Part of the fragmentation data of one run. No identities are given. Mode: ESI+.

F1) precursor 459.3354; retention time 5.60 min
MZ|Int.
105.0377|4
121.1020|2
123.0807|4
133.1034|3
145.1093|2
149.0616|9
201.1345|2
215.0222|3
223.1494|2
227.1279|3
243.0885|2
245.0805|3
263.0824|2
277.1841|3
283.1661|2
285.0704|3
457.2608|7
457.3204|8
459.3355|100

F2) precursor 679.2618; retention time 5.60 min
MZ|Int.
335.2238|5
337.1093|62
338.1118|9
351.2179|4
365.1402|100
366.1455|25
367.1497|4
383.1754|3
385.1905|5
677.3892|3
677.4420|5

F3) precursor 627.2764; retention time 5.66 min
MZ|Int.
133.0888|12
189.1172|9
213.1162|29
227.1304|37
228.1342|9
245.0716|11
249.0696|7
263.0811|15
283.1588|8
301.0973|11
337.1108|14
407.0630|9
439.1699|41
440.1710|12
453.1841|17
457.1769|31
458.1884|9
471.1963|12
624.0432|36
625.2535|8
625.3241|9
627.2780|100

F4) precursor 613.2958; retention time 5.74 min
MZ|Int.
125.0975|9
149.0624|5
189.1103|5
227.1313|25
228.1342|6
245.0716|14
261.1112|6
263.0847|18
264.0860|5
301.1006|18
319.1105|7
415.1709|9
423.2053|5
425.1903|100
426.1926|23
443.2012|10
453.1880|33
454.1888|6
455.1954|7
471.1940|10
611.3154|20
613.2974|78

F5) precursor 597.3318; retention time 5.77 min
MZ|Int.
89.0619|4
125.0969|8
135.1216|4
149.0620|9
189.1146|7
227.1295|7
233.0749|5
245.1370|5
301.0988|4
337.1097|8
369.1973|4
371.2112|6
389.1734|7
389.2270|5
407.0615|10
409.2270|16
410.2277|4
437.2197|8
594.3387|7
595.2579|7
595.3532|80
597.3334|100

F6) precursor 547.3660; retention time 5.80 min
MZ|Int.
97.1018|4
119.0886|8
123.0832|3
125.0985|3
135.0840|4
149.0623|4
189.1146|5
193.1238|5
233.0809|25
261.1118|5
267.1647|3
335.2223|7
337.1089|100
337.2357|10
338.1122|24
339.1164|3
369.1921|4
371.2177|4
431.2817|5
545.2360|4
545.3630|49
547.3731|99

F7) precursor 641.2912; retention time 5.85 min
MZ|Int.
125.0987|5
149.0602|5
155.0323|5
189.1161|9
227.1301|57
228.1334|6
245.0706|9
263.0828|29
301.1006|11
324.1437|12
335.2250|6
337.1095|28
337.2390|5
338.1132|6
397.1578|6
415.1653|14
453.1839|77
454.1850|19
471.1953|49
472.2012|8
639.3411|8
641.2892|100

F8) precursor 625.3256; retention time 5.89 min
MZ|Int.
477.9915|5
540.0106|12
558.0197|5
622.0341|100
623.0365|27
625.3280|5

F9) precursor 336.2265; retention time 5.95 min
MZ|Int.
105.0349|100
149.0614|61
151.0660|33
197.0129|33
215.0240|94
245.0726|54
245.1076|34
285.0648|29
334.2087|30
336.2270|63

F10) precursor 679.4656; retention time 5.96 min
MZ|Int.
335.2199|6
337.1082|47
338.1123|9
365.1396|100
365.2321|6
366.1438|25
367.1560|6
367.2140|18
368.2117|3
369.1722|3
677.4009|4
677.4532|7
679.4669|85

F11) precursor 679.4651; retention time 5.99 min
MZ|Int.
337.1078|51
338.1118|14
365.1397|100
365.1981|5
365.2316|6
366.1423|20
367.1461|4
367.2113|5
677.4509|3
679.4661|20

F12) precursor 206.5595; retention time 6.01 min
MZ|Int.
77.0399|19
95.0501|20
105.0359|100
106.0403|8
117.0018|4
150.9860|35
160.9924|12
161.9958|4
168.9964|11
179.0035|39
180.0061|4
194.9677|4
197.0148|66
200.9834|3

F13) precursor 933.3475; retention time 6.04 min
MZ|Int.
469.0507|9
619.2294|100
620.2328|35
621.2314|11
637.2399|11
638.2437|4

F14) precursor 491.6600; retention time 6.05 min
MZ|Int.
105.0348|42
106.0382|3
149.0614|65
150.0648|7
179.0038|4
197.0140|7
215.0246|12
267.0564|6
285.0668|10
334.0995|100
335.1023|12
345.0676|4
371.0836|13
389.0942|10
475.1104|30
476.1139|8

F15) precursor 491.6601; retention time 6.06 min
MZ|Int.
105.0348|51
106.0380|5
149.0613|75
150.0649|7
179.0035|5
197.0141|9
215.0247|14
267.0563|7
285.0671|11
334.0996|100
335.1022|13
345.0680|4
371.0836|15
389.0941|10
475.1104|32
476.1139|8

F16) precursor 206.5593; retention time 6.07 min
MZ|Int.
77.0400|16
95.0501|37
105.0363|100
106.0390|7
117.0024|10
126.9849|4
150.9855|41
151.9885|4
160.9927|24
168.9967|22
179.0037|55
184.0021|5
196.9769|4
197.0151|95
198.0160|5

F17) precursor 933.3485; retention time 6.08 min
MZ|Int.
469.0520|10
619.2303|100
620.2333|35
621.2321|12
637.2405|12
638.2435|4

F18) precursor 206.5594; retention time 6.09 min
MZ|Int.
56.9679|3
77.0402|12
95.0510|20
105.0358|100
106.0390|8
117.0022|7
150.9852|30
160.9940|12
168.9962|13
179.0031|23
184.0043|4
197.0144|58
202.0165|3

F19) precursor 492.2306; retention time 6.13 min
MZ|Int.
105.0350|39
106.0389|3
149.0614|61
150.0650|6
179.0046|4
197.0143|6
215.0245|11
267.0570|6
285.0680|10
334.0998|100
335.1031|10
345.0660|4
371.0839|11
389.0958|9
475.1106|23
476.1167|6

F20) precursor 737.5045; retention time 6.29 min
MZ|Int.
184.0752|3
323.1890|2
337.1046|5
338.2343|2
369.1967|2
371.2141|2
403.2358|2
419.2521|3
419.2842|3
421.2603|3
422.2651|3
423.2404|4
424.2349|2
427.2241|2
445.2235|2
674.3052|3
734.3251|5
734.4210|3
735.3258|4
735.4115|6
735.4760|8
737.5048|100

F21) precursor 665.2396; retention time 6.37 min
MZ|Int.
337.1067|74
338.1106|13
351.1224|100
352.1248|20
353.1291|3

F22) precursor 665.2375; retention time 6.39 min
MZ|Int.
337.1068|82
338.1086|16
351.1220|100
352.1249|24
353.1298|4
371.2122|5

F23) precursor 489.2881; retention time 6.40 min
MZ|Int.
95.0866|3
147.1170|3
149.0629|4
215.0290|5
271.1170|100
272.1197|11
285.0671|4
419.1770|4
421.1361|12
426.1390|6
429.3079|3
437.1872|3
444.1532|7
445.1574|5
469.3311|6
487.2608|5
487.3359|11
489.2907|6

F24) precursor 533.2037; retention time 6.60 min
MZ|Int.
105.0342|96
106.0381|9
163.0764|80
164.0797|8
179.0028|4
197.0134|8
215.0236|13
301.1098|3
359.0805|5
362.1289|83
363.1312|9
399.1134|11
503.1394|100
504.1445|31
505.1440|7
521.1500|11
522.1532|4
531.3627|8

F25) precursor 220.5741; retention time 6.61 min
MZ|Int.
56.9674|4
77.0391|17
81.0345|4
95.0503|16
105.0348|100
106.0374|5
130.9803|3
132.9731|6
136.9657|5
148.9903|5
150.9847|56
151.9869|7
160.9926|11
168.9944|29
179.0032|31
197.0136|53
198.0166|5
200.9853|6
209.0248|7
212.9852|7
215.0237|88
216.0270|8

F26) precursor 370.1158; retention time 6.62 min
MZ|Int.
95.0495|3
105.0344|100
106.0389|10
150.9846|8
163.0766|45
164.0811|4
168.9949|5
191.0178|3
209.0270|10
212.9850|5
230.9989|3
235.0066|3
253.0166|19
357.0407|4
367.1477|3

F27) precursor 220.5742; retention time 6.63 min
MZ|Int.
77.0395|15
95.0497|19
96.0528|4
105.0356|100
106.0433|10
117.0022|4
126.9865|5
132.9749|5
148.9894|6
150.9849|69
151.9892|6
160.9917|10
168.9954|30
169.9969|5
179.0034|33
192.9903|4
197.0129|72
200.9852|5
203.0648|4
212.9878|5
215.0238|96
216.0286|13

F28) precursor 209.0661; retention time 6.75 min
MZ|Int.
77.0397|8
95.0488|18
105.0359|100
106.0393|6
149.0601|38
160.9923|15
179.0028|32
196.9747|5
197.0125|47
203.0602|5

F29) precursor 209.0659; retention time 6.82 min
MZ|Int.
77.0403|21
81.0726|7
95.0503|23
105.0134|9
105.0349|100
106.0360|7
149.0611|25
155.0371|7
160.9930|18
163.0764|8
179.0032|30
197.0130|78

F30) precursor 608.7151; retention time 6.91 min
MZ|Int.
89.0606|36
102.0686|10
121.0656|31
124.0819|13
133.0867|69
144.0783|23
147.0800|14
165.0930|12
166.0909|11
177.1134|33
188.1040|10
221.1394|11
232.1306|8
247.2072|34
267.1573|8
291.2320|19
363.1771|8
407.2057|23
451.2318|24
495.2575|18
605.4260|100
606.4308|56

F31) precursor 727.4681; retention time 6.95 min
MZ|Int.
89.0627|52
102.0705|14
121.0682|29
124.0842|18
133.0895|100
144.0806|29
147.0846|16
155.1041|12
165.0950|17
166.0949|25
177.1169|53
188.1089|14
221.1446|13
247.2119|57
248.2161|12
291.2394|46
407.2137|18
451.2417|22
495.2686|14
724.4457|53
724.9476|49
725.4527|23

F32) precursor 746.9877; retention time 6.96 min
MZ|Int.
85.1035|9
87.0466|13
89.0627|50
121.0678|21
124.0844|15
133.0898|100
144.0805|23
147.0845|14
155.1036|10
165.0956|20
166.0953|24
177.1166|54
188.1086|15
210.1225|10
221.1444|15
247.2119|64
248.2163|13
291.2398|48
292.2432|11
407.2131|16
451.2405|21
495.2689|13

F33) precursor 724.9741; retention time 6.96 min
MZ|Int.
85.1040|10
87.0472|11
89.0625|57
121.0680|25
124.0845|14
133.0895|100
144.0813|24
147.0844|14
155.1035|10
165.0952|18
166.0948|23
175.1015|12
177.1171|53
188.1085|14
221.1446|17
247.2119|68
248.2148|12
291.2396|52
292.2427|11
407.2132|17
451.2415|20
495.2689|15

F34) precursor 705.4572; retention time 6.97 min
MZ|Int.
89.0622|35
102.0708|11
121.0683|20
124.0844|11
133.0897|66
144.0810|18
147.0842|12
165.0950|12
166.0951|16
177.1168|37
188.1080|10
221.1443|10
247.2121|45
291.2389|30
365.1446|100
366.1487|20
407.2149|16
451.2423|15
495.2675|12
702.4305|45
702.9332|36
703.4355|20

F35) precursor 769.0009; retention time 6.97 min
MZ|Int.
85.1043|10
89.0625|55
102.0706|11
121.0683|16
124.0844|14
133.0896|100
144.0818|29
147.0835|14
155.1027|11
165.0955|16
166.0949|21
177.1165|47
188.1089|16
221.1448|18
247.2133|56
291.2392|46
292.2421|12
407.2131|15
451.2395|19
495.2683|13
765.5116|12
766.5242|12

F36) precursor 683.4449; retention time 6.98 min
MZ|Int.
85.1044|13
89.0634|68
102.0714|16
121.0689|37
124.0857|17
133.0910|100
144.0823|30
147.0856|17
165.0967|20
166.0967|29
177.1188|52
221.1472|14
247.2145|65
291.2419|43
365.1482|16
366.1532|13
407.2189|24
451.2454|27
495.2741|18
680.4228|95
680.9261|70
681.4283|37

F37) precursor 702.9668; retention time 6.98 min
MZ|Int.
87.0474|11
89.0635|53
102.0719|11
121.0695|27
124.0853|14
133.0909|100
144.0827|23
147.0861|15
149.1017|9
165.0972|18
166.0965|23
177.1190|54
188.1106|12
221.1464|14
247.2144|68
248.2177|11
291.2424|47
363.1916|9
365.1494|49
407.2187|20
451.2448|20
495.2744|18

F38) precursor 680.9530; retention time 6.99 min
MZ|Int.
89.0636|63
102.0717|15
121.0690|34
124.0857|14
133.0908|100
144.0824|34
147.0854|16
155.1056|12
165.0968|23
166.0964|25
177.1184|45
188.1102|15
221.1471|16
247.2143|70
248.2185|14
291.2424|50
337.1163|31
365.1485|85
366.1524|17
407.2187|21
451.2457|29
495.2706|19

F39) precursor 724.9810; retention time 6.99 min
MZ|Int.
89.0630|50
121.0697|23
124.0865|10
133.0909|100
144.0826|28
146.0997|13
147.0854|13
149.1012|11
165.0961|14
166.0963|23
177.1191|45
188.1106|12
221.1468|13
247.2143|61
248.2175|12
291.2418|43
292.2455|10
365.1474|13
407.2189|18
451.2468|21
495.2744|13
721.4976|15

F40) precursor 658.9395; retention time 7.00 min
MZ|Int.
85.1048|11
89.0634|56
102.0709|11
121.0696|31
124.0855|14
133.0910|100
144.0826|31
147.0863|16
149.1015|10
165.0969|24
166.0965|22
177.1190|48
188.1110|15
210.1262|10
221.1464|15
247.2149|70
248.2183|13
291.2425|55
292.2449|9
407.2181|21
451.2446|24
495.2741|16

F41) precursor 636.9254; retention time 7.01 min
MZ|Int.
85.1044|11
87.0473|15
89.0633|58
102.0712|13
121.0692|42
124.0849|13
133.0907|100
144.0824|28
147.0859|22
149.1010|11
165.0974|21
166.0964|22
177.1186|51
188.1110|15
221.1461|18
247.2139|75
248.2177|13
291.2420|45
407.2184|27
451.2460|25
495.2737|18
633.4377|14

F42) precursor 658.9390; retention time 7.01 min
MZ|Int.
87.0479|12
89.0635|57
102.0719|12
121.0690|32
124.0854|13
133.0911|100
144.0823|31
147.0862|24
149.1026|11
165.0980|18
166.0968|27
177.1188|57
188.1084|15
221.1476|19
247.2142|72
248.2185|12
291.2423|50
292.2464|9
365.1492|15
407.2176|27
451.2457|24
495.2747|18

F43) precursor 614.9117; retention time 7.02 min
MZ|Int.
85.1049|13
87.0476|13
89.0633|62
102.0714|14
121.0689|43
124.0858|13
133.0909|100
144.0830|27
147.0859|17
165.0969|26
166.0977|27
177.1187|52
188.1106|14
221.1458|13
247.2148|73
248.2174|13
291.2425|43
292.2450|10
363.1906|10
407.2179|22
451.2456|26
495.2734|18

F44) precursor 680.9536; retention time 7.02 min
MZ|Int.
89.0634|27
121.0694|12
133.0909|41
144.0831|10
147.0863|9
149.1014|7
165.0966|8
166.0968|8
177.1192|25
221.1462|7
247.2145|24
291.2417|22
337.1165|39
338.1198|7
341.2781|9
365.1488|100
366.1533|22
407.2191|9
451.2439|8
495.2719|8
677.4656|13
678.4712|8

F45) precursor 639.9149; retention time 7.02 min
MZ|Int.
85.1050|3
89.0635|12
102.0714|3
121.0695|6
124.0859|3
133.0912|18
144.0822|6
147.0862|4
149.1016|3
165.0977|3
166.0970|4
177.1192|10
247.2144|11
291.2426|7
407.2169|6
451.2462|6
495.2727|3
636.3942|13
636.8990|17
637.3996|8
637.9047|3
639.9071|100

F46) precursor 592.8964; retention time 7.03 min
MZ|Int.
85.1045|13
89.0631|68
102.0715|13
121.0682|47
124.0861|12
133.0906|100
135.0839|12
144.0821|27
147.0850|17
149.1005|14
165.0961|25
166.0962|23
177.1180|52
247.2139|79
248.2185|12
291.2422|40
363.1888|12
407.2185|23
451.2448|28
495.2730|20
589.4070|23
590.4166|22

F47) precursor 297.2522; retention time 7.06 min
MZ|Int.
67.0567|9
79.0580|6
81.0732|21
83.0887|6
93.0732|12
95.0892|35
107.0892|9
109.1052|20
121.1051|6
123.1210|6
127.1155|7
135.1220|11
137.1354|6
149.1373|5
153.1333|4
155.1489|24
169.1279|100
169.1648|4
170.1310|8
181.1652|5
251.2475|4
279.2392|6

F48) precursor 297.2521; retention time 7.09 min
MZ|Int.
67.0570|5
79.0573|4
81.0732|16
93.0739|6
95.0892|28
107.0886|6
109.1054|15
113.0642|3
121.1049|10
135.1209|6
141.1334|4
151.1534|4
169.1282|7
169.1652|32
183.1444|100
184.1478|12
251.2458|15

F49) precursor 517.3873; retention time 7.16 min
MZ|Int.
71.0893|1
85.1053|1
89.0637|6
102.0728|1
121.0708|1
133.0914|6
144.0824|1
165.0956|1
166.0964|1
177.1201|2
227.1338|1
251.0920|1
277.1050|1
289.1753|1
333.2003|1
375.2145|1
449.1825|2
454.1814|1
494.3334|1
515.3369|4
515.3911|3
517.3903|100

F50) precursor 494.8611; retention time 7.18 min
MZ|Int.
71.0898|15
85.1055|19
87.0466|11
89.0643|83
109.1079|13
133.0920|100
144.0838|25
155.1083|12
166.0979|12
177.1203|55
221.1486|18
233.0802|13
241.2274|89
242.2286|15
251.0935|14
277.1096|18
289.1750|18
321.1336|13
333.2076|13
375.2184|13
472.8229|12
493.3286|15

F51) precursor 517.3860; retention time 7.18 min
MZ|Int.
89.0643|6
102.0716|3
121.0713|1
124.0865|2
133.0919|11
144.0826|3
155.1079|1
177.1198|7
227.1381|1
233.0811|2
251.0897|2
277.1075|1
289.1758|2
333.2011|2
375.2140|2
449.1830|3
454.1916|1
472.2048|2
494.3327|1
515.3431|5
515.3834|5
517.3928|100

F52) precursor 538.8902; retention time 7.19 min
MZ|Int.
71.0900|9
85.1060|17
89.0638|62
124.0863|14
133.0923|100
144.0838|22
155.1067|12
166.0967|14
177.1200|53
188.1115|13
221.1453|11
241.2265|91
242.2293|10
331.1846|9
333.2006|14
375.2117|11
516.3444|10
536.3488|11
536.8483|10
537.3557|15

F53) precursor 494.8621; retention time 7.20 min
MZ|Int.
71.0892|15
80.0591|10
85.1051|20
89.0638|87
102.0715|15
133.0917|100
144.0848|14
177.1189|44
207.0640|11
221.1459|13
233.0781|13
241.2263|49
242.2295|9
251.0909|17
277.1076|13
289.1747|15
331.1904|9
333.2086|9
375.2211|15
472.3176|16
493.2638|16
493.3319|14

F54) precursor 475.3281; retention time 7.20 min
MZ|Int.
89.0640|8
133.0923|10
177.1200|3
251.0893|3
277.1076|4
449.1843|3
472.3171|33
472.8183|25
473.3655|100
475.3269|87

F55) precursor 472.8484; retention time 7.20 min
MZ|Int.
85.1050|14
89.0641|65
102.0716|14
124.0872|20
131.0768|14
133.0920|100
135.0870|12
144.0822|18
166.0989|12
177.1200|63
207.0649|16
221.0532|26
251.0914|35
277.1075|29
289.1763|13
333.2014|16
353.2121|16
371.2253|19
377.2318|17
450.3033|23
450.8070|14
471.3166|30

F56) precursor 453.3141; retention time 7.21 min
MZ|Int.
71.0891|3
85.1051|6
89.0638|15
102.0723|5
133.0920|21
161.0696|3
163.0355|3
166.0995|3
177.1206|11
207.0623|5
218.1083|3
233.0732|3
241.2264|12
251.0902|9
277.1078|8
428.2945|6
428.7914|4
450.3043|76
450.8058|54
451.3058|20
451.8099|6
453.3131|100

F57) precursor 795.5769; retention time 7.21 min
MZ|Int.
89.0627|1
133.0919|1
177.1198|1
792.6282|1
793.5625|3
795.5776|100

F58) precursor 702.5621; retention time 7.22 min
MZ|Int.
71.0896|6
85.1050|13
89.0638|55
99.1210|6
111.1214|4
113.1369|7
117.0959|8
125.1371|6
127.1521|6
133.0918|100
134.0947|7
175.1044|5
177.1196|53
178.1232|6
221.1475|12
265.1758|7
271.2729|7
315.3028|9
503.3259|11
685.5361|26
686.5399|12
702.5613|46

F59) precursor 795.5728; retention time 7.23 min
MZ|Int.
89.0634|1
133.0909|1
177.1199|1
792.6270|1
793.5577|2
795.5745|100

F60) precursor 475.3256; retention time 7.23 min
MZ|Int.
71.0896|2
85.1041|4
89.0637|16
102.0733|3
133.0916|12
134.0959|2
177.1183|8
221.1466|2
233.0818|2
251.0916|3
277.1068|4
289.1772|2
333.2028|2
377.2310|2
449.1836|4
450.3015|4
450.8055|2
472.3169|40
472.8178|31
473.3629|53
473.8192|3
475.3243|100

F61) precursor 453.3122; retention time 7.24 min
MZ|Int.
71.0895|3
73.0324|3
85.1047|5
89.0639|20
133.0914|22
177.1180|9
207.0572|3
233.0798|5
241.2271|3
251.0905|9
275.1176|3
277.1090|7
289.1727|5
296.2064|3
321.1343|4
428.2891|8
428.7949|4
450.3021|69
450.8046|52
451.3057|18
451.8062|4
453.3116|100

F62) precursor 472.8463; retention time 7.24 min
MZ|Int.
71.0889|16
80.0585|17
85.1069|14
87.0487|10
89.0632|80
102.0728|18
131.0759|9
133.0916|100
177.1187|54
178.1227|10
207.0625|12
221.1477|14
233.0774|13
251.0924|27
277.1089|19
333.2012|16
375.2115|16
449.1856|13
450.3025|22
450.8065|22
471.3111|19
471.3339|20

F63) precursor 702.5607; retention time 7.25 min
MZ|Int.
71.0889|5
85.1050|9
89.0634|47
99.1206|6
111.1210|6
113.1369|9
117.0954|7
127.1534|7
131.0752|4
133.0911|100
134.0937|5
175.1032|5
177.1192|47
183.2181|4
221.1463|13
265.1745|5
271.2732|5
315.3009|8
503.3231|8
685.5338|27
686.5380|11
702.5616|38

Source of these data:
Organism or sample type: Homo sapiens
Instrument: maXis
Preparation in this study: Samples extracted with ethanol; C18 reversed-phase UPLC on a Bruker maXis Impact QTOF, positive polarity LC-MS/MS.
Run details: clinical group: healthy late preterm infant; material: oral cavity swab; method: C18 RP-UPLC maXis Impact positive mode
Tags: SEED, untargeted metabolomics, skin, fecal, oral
